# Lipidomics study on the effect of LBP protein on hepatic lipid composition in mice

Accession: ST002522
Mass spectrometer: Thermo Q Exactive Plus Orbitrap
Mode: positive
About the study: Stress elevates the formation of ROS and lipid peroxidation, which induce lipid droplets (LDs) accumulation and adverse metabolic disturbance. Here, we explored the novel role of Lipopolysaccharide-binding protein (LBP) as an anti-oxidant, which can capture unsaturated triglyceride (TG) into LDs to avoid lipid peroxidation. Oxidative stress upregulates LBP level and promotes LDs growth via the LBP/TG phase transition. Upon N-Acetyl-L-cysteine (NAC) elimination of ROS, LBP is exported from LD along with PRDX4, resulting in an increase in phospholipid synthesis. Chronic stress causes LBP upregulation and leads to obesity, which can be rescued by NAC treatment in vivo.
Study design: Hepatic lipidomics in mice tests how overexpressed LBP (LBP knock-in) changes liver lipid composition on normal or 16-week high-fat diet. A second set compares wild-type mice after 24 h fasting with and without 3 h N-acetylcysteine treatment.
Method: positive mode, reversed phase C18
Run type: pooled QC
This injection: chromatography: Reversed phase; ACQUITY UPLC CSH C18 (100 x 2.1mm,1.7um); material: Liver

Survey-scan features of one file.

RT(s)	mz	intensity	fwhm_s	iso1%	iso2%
1265	734.5733	2.5e6	4	42	-
1265	830.5722	2.0e6	9	-	-
1265	732.5580	2.0e6	5	43	-
1265	496.3423	1.8e6	4	-	-
1265	787.6705	1.5e6	5	45	-
1265	828.5536	1.4e6	9	50	-
1265	768.5578	1.4e6	5	48	29
1265	703.5792	1.2e6	8	-	-
1265	610.5443	1.2e6	12	39	-
1265	852.5423	1.1e6	8	-	-
1265	636.5602	9.8e5	5	44	-
1265	764.5262	9.4e5	5	51	-
1265	524.3739	8.6e5	8	-	-
1265	813.6885	8.2e5	5	44	-
1265	274.2752	6.8e5	5	-	-
1265	815.7032	6.6e5	7	-	-
1265	744.5578	6.1e5	5	-	-
1265	634.5444	6.1e5	5	43	-
1265	617.5157	5.9e5	5	-	-
1265	615.4995	5.7e5	5	39	-
1265	904.5950	5.6e5	8	-	-
1265	774.5679	5.1e5	8	-	-
1265	663.4576	5.0e5	5	52	-
1265	575.5060	4.9e5	5	-	-
1265	792.5560	4.8e5	5	-	-
1265	766.5399	4.6e5	7	-	-
1265	338.3432	4.2e5	7	-	-
1265	658.5453	4.2e5	10	-	-
1265	740.5266	4.2e5	5	-	-
1277	758.5736	4.6e6	6	47	-
1277	782.5736	3.0e6	6	47	-
1277	806.5738	2.4e6	6	51	-
1277	784.5878	1.3e6	6	45	-
1277	922.7898	1.1e6	6	62	-
1277	870.7599	8.6e5	7	-	-
1277	925.8091	6.4e5	8	-	-
1277	920.7748	5.7e5	6	53	-
1277	897.7791	5.4e5	6	-	-
1277	768.5583	4.5e5	6	-	-
1282	808.5873	5.4e5	5	-	-
